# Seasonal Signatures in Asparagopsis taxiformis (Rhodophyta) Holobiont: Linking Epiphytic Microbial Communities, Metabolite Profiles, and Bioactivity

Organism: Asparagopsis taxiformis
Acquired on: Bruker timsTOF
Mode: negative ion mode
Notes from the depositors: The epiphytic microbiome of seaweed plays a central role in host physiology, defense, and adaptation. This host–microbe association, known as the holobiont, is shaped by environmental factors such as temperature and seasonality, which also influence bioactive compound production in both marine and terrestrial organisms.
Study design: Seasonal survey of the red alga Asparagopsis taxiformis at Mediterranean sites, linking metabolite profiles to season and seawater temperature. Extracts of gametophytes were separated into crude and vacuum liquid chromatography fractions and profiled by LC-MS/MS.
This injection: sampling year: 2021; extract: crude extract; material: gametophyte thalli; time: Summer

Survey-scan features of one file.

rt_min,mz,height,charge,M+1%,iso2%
8.86,887.438,1.7e3,-,-,-
8.86,154.948,1.5e3,-,-,-
8.88,467.320,5.0e3,-,-,-
8.90,397.276,1.3e3,-,-,-
8.92,885.508,1.9e3,-,-,-
8.94,839.515,1.6e3,-,-,-
8.96,873.499,3.0e3,-,-,-
8.96,331.288,2.5e3,-,-,-
8.96,783.481,2.4e3,-,-,-
8.96,489.190,1.5e3,-,-,-
9.01,715.427,4.2e3,-,-,-
9.01,341.270,2.3e3,-,-,-
9.04,655.407,3.1e3,-,-,-
9.04,487.192,1.3e3,-,-,-
9.08,581.479,2.1e3,-,-,-
9.08,411.170,1.8e3,-,-,-
9.08,781.467,1.7e3,-,-,-
9.08,221.067,1.3e3,-,-,-
9.13,761.452,5.4e3,1,46,-
9.13,293.249,2.6e3,-,-,-
9.13,114.934,2.2e3,-,-,-
9.13,716.901,1.9e3,-,-,-
9.13,236.106,1.6e3,-,-,-
9.13,322.740,1.3e3,-,-,-
9.15,295.226,4.5e3,-,-,-
9.15,255.531,4.4e3,-,-,-
9.15,256.078,3.4e3,-,-,-
9.15,313.192,3.3e3,-,-,-
9.15,337.236,3.0e3,-,-,-
9.15,914.533,2.9e3,-,-,-
9.15,576.431,2.8e3,-,-,-
9.15,257.213,2.5e3,-,-,-
9.15,373.203,2.4e3,-,-,-
9.15,410.267,1.6e3,-,-,-
9.15,357.073,1.5e3,-,-,-
9.15,383.175,1.5e3,-,-,-
9.15,923.301,1.4e3,-,-,-
9.19,117.929,4.9e3,-,-,-
9.19,656.991,1.8e3,-,-,-
9.19,651.985,1.5e3,-,-,-
9.21,858.511,3.4e3,1,43,-
9.21,118.927,1.7e3,-,-,-
9.21,839.515,1.5e3,-,-,-
9.23,283.265,2.9e3,-,-,-
9.23,983.404,2.6e3,-,-,-
9.23,801.481,1.8e3,-,-,-
9.23,172.843,1.7e3,-,-,-
9.23,214.835,1.5e3,-,-,-
9.23,172.958,1.5e3,-,-,-
9.26,560.435,4.3e3,-,-,-
9.29,831.491,1.5e3,-,-,-
9.29,785.491,1.4e3,-,-,-
9.31,288.779,3.0e3,-,-,-
9.31,316.745,1.5e3,-,-,-
9.34,755.640,3.8e3,1,56,-
9.34,349.237,3.8e3,-,-,-
9.34,823.521,2.8e3,-,-,-
9.34,468.414,2.2e3,-,-,-
9.34,587.454,2.1e3,-,-,-
9.34,825.535,1.3e3,-,-,-
9.37,218.831,2.0e3,-,-,-
9.37,863.499,2.0e3,-,-,-
9.37,262.821,1.1e3,-,-,-
9.39,572.436,3.7e3,-,-,-
9.39,614.447,2.5e3,-,-,-
9.39,589.337,2.0e3,-,-,-
9.39,801.572,1.3e3,-,-,-
9.42,216.833,2.9e3,-,-,-
9.45,589.414,4.4e3,-,-,-
9.45,599.545,2.7e3,-,-,-
9.45,488.257,2.5e3,-,-,-
9.45,612.272,1.8e3,-,-,-
9.52,665.439,5.1e3,1,38,-
9.52,871.527,2.0e3,-,-,-
9.54,616.462,3.9e3,-,-,-
9.54,586.451,3.1e3,-,-,-
9.54,611.330,1.5e3,-,-,-
9.54,332.296,1.4e3,-,-,-
9.54,299.045,1.0e3,-,-,-
9.57,655.456,2.1e3,-,-,-
9.57,441.263,1.8e3,-,-,-
9.57,720.320,1.2e3,-,-,-
9.61,632.456,2.7e3,-,-,-
9.66,588.467,5.3e3,1,36,-
9.66,603.431,3.8e3,-,-,-
9.66,865.405,2.7e3,-,-,-
9.71,510.263,1.7e3,-,-,-
9.71,297.280,1.6e3,-,-,-
9.74,721.502,2.8e3,-,-,-
9.74,717.471,2.0e3,-,-,-
9.74,729.625,1.2e3,-,-,-
9.77,313.079,4.4e3,-,-,-
9.77,387.098,3.7e3,-,-,-
9.77,223.029,3.1e3,-,-,-
9.77,573.420,2.8e3,-,-,-
9.77,625.559,1.4e3,-,-,-
9.80,282.281,1.8e3,-,-,-
9.80,640.297,1.5e3,-,-,-
9.80,383.175,1.4e3,-,-,-
9.80,214.835,1.1e3,-,-,-
9.83,459.327,2.6e3,-,-,-
9.83,516.288,1.9e3,-,-,-
9.86,785.542,3.0e3,-,-,-
9.86,509.262,3.0e3,-,-,-
9.86,673.297,2.4e3,-,-,-
9.86,660.285,1.7e3,-,-,-
9.86,705.472,1.7e3,-,-,-
9.86,741.451,1.5e3,-,-,-
9.86,391.022,1.4e3,-,-,-
9.86,676.278,1.3e3,-,-,-
9.90,473.283,2.7e3,-,-,-
9.90,468.289,1.5e3,-,-,-
9.90,537.391,1.2e3,-,-,-
9.92,328.286,3.1e3,-,-,-
9.92,805.514,2.9e3,-,-,-
9.92,479.373,2.8e3,-,-,-
9.92,568.506,1.4e3,-,-,-
9.92,221.155,1.3e3,-,-,-
9.92,855.530,1.3e3,-,-,-
9.95,743.487,4.9e3,-,-,-
9.95,883.526,2.1e3,-,-,-
9.95,132.900,1.3e3,-,-,-
9.97,626.480,1.4e3,-,-,-
9.99,405.286,3.2e3,-,-,-
10.01,481.301,1.3e3,-,-,-
10.03,639.494,5.0e3,1,47,-
10.03,369.301,4.6e3,-,-,-
10.03,568.459,2.0e3,-,-,-
10.03,845.506,1.5e3,-,-,-
10.08,555.267,2.0e3,-,-,-
10.11,488.257,2.0e3,-,-,-
10.11,702.303,1.6e3,-,-,-
10.14,656.493,5.5e3,1,45,-
10.14,630.477,3.1e3,-,-,-
10.17,313.079,4.6e3,-,-,-
10.17,845.544,2.9e3,-,-,-
10.17,626.271,2.8e3,-,-,-
10.17,332.297,2.5e3,-,-,-
10.17,666.513,1.8e3,-,-,-
10.23,827.495,5.4e3,-,-,-
10.23,715.500,4.2e3,-,-,-
10.23,429.830,2.3e3,-,-,-
10.23,465.309,1.4e3,-,-,-
10.23,469.406,1.3e3,-,-,-
10.23,576.497,1.2e3,-,-,-
10.26,481.302,1.2e3,-,-,-
10.29,686.502,4.9e3,1,49,-
10.29,408.824,3.5e3,-,-,-
10.29,441.263,3.2e3,-,-,-
10.29,236.106,1.3e3,-,-,-
10.32,807.529,3.8e3,-,-,-
10.32,452.294,2.6e3,-,-,-
10.32,824.508,2.4e3,-,-,-
10.32,269.213,1.2e3,-,-,-
10.35,507.479,2.7e3,-,-,-
10.35,789.479,1.7e3,-,-,-
10.35,555.310,1.3e3,-,-,-
10.38,885.541,2.7e3,1,50,-
10.38,495.442,1.7e3,-,-,-
10.41,549.526,3.7e3,1,37,-
10.41,682.335,1.9e3,-,-,-
10.44,767.531,4.8e3,1,53,-
10.44,216.833,2.5e3,-,-,-
10.44,218.831,2.1e3,-,-,-
10.44,328.286,2.1e3,-,-,-
10.44,582.474,1.8e3,-,-,-
10.44,688.315,1.7e3,-,-,-
10.44,132.900,1.4e3,-,-,-
10.48,599.369,2.3e3,-,-,-
10.48,568.506,1.5e3,-,-,-
10.51,853.531,4.5e3,-,-,-
10.51,755.450,4.3e3,-,-,-
10.51,855.545,3.0e3,-,-,-
10.51,771.508,1.9e3,-,-,-
10.51,430.838,1.8e3,-,-,-
10.51,800.509,1.6e3,-,-,-
10.51,363.185,1.3e3,-,-,-
10.51,221.155,1.3e3,-,-,-
10.54,326.271,5.4e3,-,-,-
10.54,538.448,3.3e3,-,-,-
10.57,182.989,5.1e3,-,-,-
10.57,631.462,2.8e3,-,-,-
10.57,421.149,1.5e3,-,-,-
10.57,576.499,1.3e3,-,-,-
10.60,377.295,4.3e3,-,-,-
10.60,323.296,3.7e3,-,-,-
10.60,854.535,2.2e3,-,-,-
10.60,835.562,1.7e3,-,-,-
10.60,808.529,1.6e3,-,-,-
10.60,586.362,1.3e3,-,-,-
10.63,683.493,3.7e3,-,-,-
10.66,733.503,4.9e3,1,54,-
10.66,827.509,4.0e3,1,59,-
10.66,476.387,3.9e3,-,-,-
10.66,851.552,3.6e3,1,54,-
10.66,791.532,3.5e3,1,68,-
10.66,366.166,2.9e3,-,-,-
10.66,548.425,2.9e3,-,-,-
10.66,833.677,2.8e3,-,-,-
10.66,710.265,2.1e3,-,-,-
10.66,387.098,1.6e3,-,-,-
10.66,214.835,1.6e3,-,-,-
10.66,468.288,1.4e3,-,-,-
10.69,791.496,5.4e3,1,45,-
10.69,855.533,3.8e3,-,-,-
10.69,702.543,3.5e3,1,51,-
10.69,307.196,2.4e3,-,-,-
10.69,328.285,2.4e3,-,-,-
10.69,734.310,1.7e3,-,-,-
10.69,653.535,1.3e3,-,-,-
10.69,596.391,1.2e3,-,-,-
10.69,666.491,1.1e3,-,-,-
10.69,730.628,1.1e3,-,-,-
10.72,977.369,3.6e3,1,59,46
10.72,550.386,3.2e3,-,-,-
10.72,743.465,2.6e3,1,53,-
10.72,223.029,2.3e3,-,-,-
10.72,425.306,2.2e3,-,-,-
10.72,756.530,2.2e3,-,-,-
10.72,479.306,2.1e3,-,-,-
10.72,561.439,1.6e3,-,-,-
10.72,967.340,1.4e3,-,-,-
10.75,623.453,4.0e3,-,-,-
10.75,761.579,3.8e3,-,-,-
10.75,687.490,3.5e3,-,-,-
10.75,835.521,3.2e3,-,-,-
10.75,409.312,3.1e3,-,-,-
10.75,440.383,2.2e3,-,-,-
10.75,383.175,2.0e3,-,-,-
10.75,409.405,1.5e3,-,-,-
10.75,196.910,1.2e3,-,-,-
10.78,787.672,5.0e3,-,-,-
10.78,818.308,4.4e3,-,-,-
10.78,704.571,3.2e3,-,-,-
10.78,639.486,2.5e3,-,-,-
10.78,437.436,2.1e3,-,-,-
10.78,614.359,1.9e3,-,-,-
10.82,873.577,5.2e3,1,57,-
10.82,534.302,4.4e3,-,-,-
10.82,846.686,3.6e3,1,68,-
10.82,691.580,3.2e3,-,-,-
10.82,656.308,2.7e3,-,-,-
10.82,452.018,2.6e3,-,-,-
10.82,717.611,2.3e3,-,-,-
10.82,832.323,1.9e3,-,-,-
10.82,417.341,1.6e3,-,-,-
10.85,705.508,2.4e3,-,-,-
10.85,172.911,1.7e3,-,-,-
10.85,510.264,1.5e3,-,-,-
10.85,309.174,1.5e3,-,-,-
10.85,845.637,1.4e3,-,-,-
10.85,694.476,1.2e3,-,-,-
10.85,539.327,1.2e3,-,-,-
10.85,343.268,1.2e3,-,-,-
10.87,759.517,5.4e3,1,52,-
10.87,351.203,4.1e3,-,-,-
10.87,481.427,3.5e3,-,-,-
10.87,662.327,3.2e3,-,-,-
10.87,590.339,2.9e3,-,-,-
10.87,491.323,2.6e3,-,-,-
10.87,367.163,2.0e3,-,-,-
10.87,819.312,1.9e3,-,-,-
10.87,172.843,1.6e3,-,-,-
10.87,696.615,1.6e3,-,-,-
10.87,531.374,1.5e3,-,-,-
10.87,325.185,1.4e3,-,-,-
10.87,206.163,1.4e3,-,-,-
10.87,269.213,1.3e3,-,-,-
10.90,172.958,4.8e3,-,-,-
10.90,872.702,4.6e3,1,53,-
10.90,527.447,4.2e3,1,44,-
10.90,344.281,4.1e3,-,-,-
10.90,253.093,4.1e3,-,-,-
10.90,232.925,4.0e3,-,-,-
10.90,801.573,3.2e3,1,55,-
10.90,639.521,3.1e3,1,47,-
10.90,690.283,2.8e3,-,-,-
10.90,762.581,2.8e3,-,-,-
10.90,467.232,2.7e3,-,-,-
10.90,682.333,1.9e3,-,-,-
10.90,352.286,1.7e3,-,-,-
10.90,665.535,1.7e3,-,-,-
10.90,629.495,1.6e3,-,-,-
10.90,747.544,1.6e3,-,-,-
10.90,199.170,1.5e3,-,-,-
10.90,757.526,1.5e3,-,-,-
10.94,593.390,5.1e3,-,-,-
10.94,465.859,4.7e3,-,-,-
10.94,755.528,3.6e3,-,-,-
10.94,701.542,3.6e3,-,-,-
10.94,855.547,3.4e3,-,-,-
10.94,822.649,3.4e3,-,-,-
10.94,765.556,3.1e3,1,72,-
10.94,665.491,3.0e3,-,-,-
10.94,595.389,2.9e3,-,-,-
10.94,1175.775,2.8e3,1,64,-
10.94,299.045,2.7e3,-,-,-
10.94,221.067,2.5e3,-,-,-
10.94,788.672,1.9e3,-,-,-
10.94,852.524,1.9e3,-,-,-
10.94,100.926,1.9e3,-,-,-
10.94,669.408,1.8e3,-,-,-
10.94,755.428,1.6e3,-,-,-
10.94,357.320,1.4e3,-,-,-
10.97,359.015,3.3e3,-,-,-
10.97,525.311,3.0e3,1,48,-
10.97,735.526,2.6e3,1,60,-
10.97,553.363,2.3e3,-,-,-
10.97,443.142,2.1e3,-,-,-
10.97,655.514,2.0e3,-,-,-
10.97,543.445,1.9e3,-,-,-
10.97,613.505,1.4e3,-,-,-
10.97,797.547,1.3e3,-,-,-
10.97,311.169,1.1e3,-,-,-
11.00,597.368,5.4e3,1,44,-
11.00,861.576,4.1e3,-,-,-
11.00,759.617,3.3e3,1,63,-
11.00,397.332,3.2e3,-,-,-
11.00,158.939,2.3e3,-,-,-
11.00,144.965,2.1e3,-,-,-
11.00,411.170,2.0e3,-,-,-
11.00,130.993,1.8e3,-,-,-
11.00,311.118,1.4e3,-,-,-
11.00,614.359,1.3e3,-,-,-
11.00,846.640,1.0e3,-,-,-
11.03,716.612,5.1e3,-,-,-
11.03,161.101,3.3e3,-,-,-
11.03,403.325,3.1e3,-,-,-
11.03,704.595,2.8e3,-,-,-
11.03,729.625,2.3e3,-,-,-
11.03,501.417,2.0e3,-,-,-
11.03,737.470,1.6e3,-,-,-
11.03,899.552,1.5e3,-,-,-
11.06,723.455,5.1e3,1,70,45
11.06,552.365,4.3e3,-,-,-
11.06,395.390,3.2e3,-,-,-
11.06,444.853,3.1e3,-,-,-
11.06,594.391,2.9e3,-,-,-
11.06,495.442,2.8e3,-,-,-
11.06,423.421,2.6e3,-,-,-
11.06,127.001,2.6e3,-,-,-
11.06,455.272,2.4e3,-,-,-
11.06,763.579,2.3e3,-,-,-
11.06,657.335,1.9e3,-,-,-
11.06,441.262,1.4e3,-,-,-
11.06,717.570,1.4e3,-,-,-
11.06,596.391,1.2e3,-,-,-
11.09,771.507,3.6e3,1,50,-
11.09,732.448,2.9e3,-,-,-
11.09,733.440,2.5e3,-,-,-
11.09,429.848,2.1e3,-,-,-
11.09,265.148,2.1e3,-,-,-
11.09,680.477,1.5e3,-,-,-
11.09,732.331,1.4e3,-,-,-
11.09,131.945,1.2e3,-,-,-
11.12,869.472,2.3e3,-,-,-
11.12,852.531,2.2e3,-,-,-
11.12,297.244,2.0e3,-,-,-
11.12,536.381,1.5e3,-,-,-
11.15,585.360,2.8e3,1,47,-
11.15,805.522,2.2e3,1,65,-
11.15,938.633,1.5e3,-,-,-
11.15,221.155,1.3e3,-,-,-
11.18,672.274,4.6e3,-,-,-
11.18,457.861,2.6e3,2,56,-
11.18,132.900,2.1e3,-,-,-
11.18,421.149,2.1e3,-,-,-
11.18,137.892,1.6e3,-,-,-
11.18,682.549,1.4e3,-,-,-
11.21,821.646,5.2e3,-,-,-
11.21,875.591,4.5e3,-,-,-
11.21,640.300,3.1e3,-,-,-
11.21,476.276,2.9e3,-,-,-
11.21,452.017,2.6e3,-,-,-
11.21,1029.399,2.4e3,-,-,-
11.21,391.021,2.4e3,-,-,-
11.21,719.550,2.2e3,-,-,-
11.21,685.508,2.1e3,-,-,-
11.21,555.310,1.7e3,-,-,-
11.21,830.518,1.1e3,-,-,-
11.24,705.579,5.3e3,1,51,36
11.24,419.152,3.3e3,-,-,-
11.24,537.392,2.6e3,-,-,-
11.24,731.437,2.4e3,-,-,-
11.24,851.552,2.0e3,-,-,-
11.24,828.513,1.9e3,-,-,-
11.24,553.311,1.6e3,-,-,-
11.24,710.264,1.6e3,-,-,-
11.24,736.573,1.6e3,-,-,-
11.24,647.306,1.4e3,-,-,-
11.28,598.275,5.1e3,1,30,-
11.28,823.645,3.4e3,1,56,-
11.28,578.268,2.2e3,-,-,-
11.28,515.282,2.1e3,-,-,-
11.28,485.271,2.1e3,-,-,-
11.28,638.288,2.0e3,-,-,-
11.31,795.562,2.6e3,1,62,-
11.31,569.329,2.4e3,-,-,-
11.33,653.501,1.4e3,-,-,-
11.33,539.390,1.2e3,-,-,-
